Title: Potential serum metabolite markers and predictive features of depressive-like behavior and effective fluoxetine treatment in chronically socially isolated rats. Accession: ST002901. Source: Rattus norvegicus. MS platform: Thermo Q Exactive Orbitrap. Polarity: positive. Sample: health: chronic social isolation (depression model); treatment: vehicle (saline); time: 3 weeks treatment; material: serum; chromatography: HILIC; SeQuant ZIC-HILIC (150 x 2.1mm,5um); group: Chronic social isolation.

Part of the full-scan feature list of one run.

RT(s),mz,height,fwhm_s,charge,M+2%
1479,83.0810,4.3e4,20,-,-
1482,118.0861,1.0e6,30,-,-
1482,125.0151,3.2e5,103,-,-
1482,102.0548,2.7e5,76,-,-
1482,83.0641,2.0e5,23,-,-
1482,61.0286,1.8e5,40,-,-
1486,83.0576,4.1e5,50,-,-
1486,171.1377,6.2e4,463,-,-
1489,83.0553,7.9e4,40,-,-
1489,83.0665,5.7e4,50,-,-
1492,105.0422,8.8e5,177,1,-
1492,90.0548,3.5e5,30,-,-
1492,67.0417,1.6e5,63,-,-
1492,153.9931,5.3e4,53,-,-
1492,137.9982,5.2e4,50,-,-
1492,520.5074,2.9e4,270,-,-
1492,140.9612,2.3e4,36,-,-
1496,132.1017,5.3e5,20,-,-
1496,74.0600,3.9e5,56,-,-
1496,181.9879,3.1e5,50,1,-
1496,196.0036,1.1e5,46,-,-
1496,240.1057,6.0e4,30,-,-
1496,223.0145,3.3e4,50,-,-
1496,100.0790,2.6e4,36,-,-
1496,96.0572,2.0e4,83,-,-
1499,60.0560,2.2e5,23,-,-
1506,109.5214,2.0e4,36,-,-
1522,84.0573,3.9e5,20,-,-
1522,82.0480,2.4e5,17,-,-
1522,61.0286,1.2e5,121,-,-
1525,83.0399,4.8e4,17,-,-
1525,133.0632,2.4e4,150,-,-
1532,114.0548,1.4e5,13,-,-
1536,88.0756,1.3e6,130,-,-
1536,130.1589,7.8e5,130,-,-
1536,90.0912,6.3e5,131,-,-
1536,123.0551,5.5e5,53,-,-
1536,125.0151,3.8e5,84,-,-
1536,88.0392,3.2e5,27,-,-
1536,114.0912,2.8e5,60,-,-
1536,88.1119,1.9e5,580,1,-
1536,100.1119,1.2e5,408,-,-
1536,100.0722,5.7e4,23,-,-
1536,100.0785,4.3e4,34,-,-
1536,238.0888,4.2e4,110,-,-
1536,239.0968,3.8e4,70,-,-
1536,238.0820,2.0e4,57,-,-
1539,90.0548,3.1e5,27,-,-
1539,141.1132,2.4e5,27,-,-
1539,72.0808,1.9e5,100,1,-
1539,67.0417,1.5e5,27,-,-
1539,100.0790,5.5e4,27,-,-
1539,82.0651,2.1e4,23,-,-
1542,64.0159,7.3e5,43,-,-
1542,60.0559,2.6e5,20,-,-
1549,240.1057,6.5e4,87,-,-
1556,90.0548,3.6e5,17,-,-
1556,236.1639,2.0e4,64,-,-
1559,64.0159,6.2e5,13,-,-
1559,82.0480,2.9e5,43,-,-
1559,83.0810,5.1e4,33,-,-
1559,234.9273,2.0e4,60,-,-
1562,83.0577,4.2e5,57,-,-
1566,88.0392,3.3e5,27,-,-
1566,67.0417,1.9e5,30,-,-
1569,132.1017,6.6e5,73,-,-
1569,123.0551,5.6e5,101,-,-
1569,114.0661,2.7e5,222,-,-
1569,83.0800,4.1e4,27,-,-
1572,118.0861,1.0e6,94,-,-
1572,90.0548,3.7e5,87,-,-
1572,141.1132,2.6e5,37,-,-
1572,82.0526,3.6e4,67,-,-
1576,83.0684,7.9e4,17,-,-
1576,134.0711,2.1e4,90,-,-
1579,64.0159,6.8e5,90,-,-
1579,133.0632,2.3e4,30,-,-
1582,88.0392,3.4e5,17,-,-
1582,83.0520,6.9e4,94,-,-
1582,83.0400,4.3e4,44,-,-
1582,406.3283,2.7e4,87,-,-
1586,74.0964,1.6e6,47,-,-
1586,84.0573,5.0e5,23,-,-
1586,222.1137,4.7e4,219,-,-
1586,241.0815,2.2e4,137,-,-
1589,132.1017,6.4e5,97,-,-
1589,130.1589,5.0e5,47,-,-
1589,74.0600,2.8e5,27,-,-
1589,141.1133,2.4e5,37,-,-
1589,72.0808,1.7e5,33,-,-
1589,96.0572,2.6e4,23,-,-
1593,102.0548,1.6e5,202,-,-
1596,74.0964,1.7e6,17,-,-
1606,83.0678,7.5e4,60,-,-
1609,83.0809,4.3e4,13,-,-
1616,88.0392,4.0e5,30,-,-
1616,60.0446,3.5e5,20,-,-
1616,132.0554,6.5e4,191,-,-
1616,96.0571,2.3e4,30,-,-
1619,72.0807,1.6e5,20,-,-
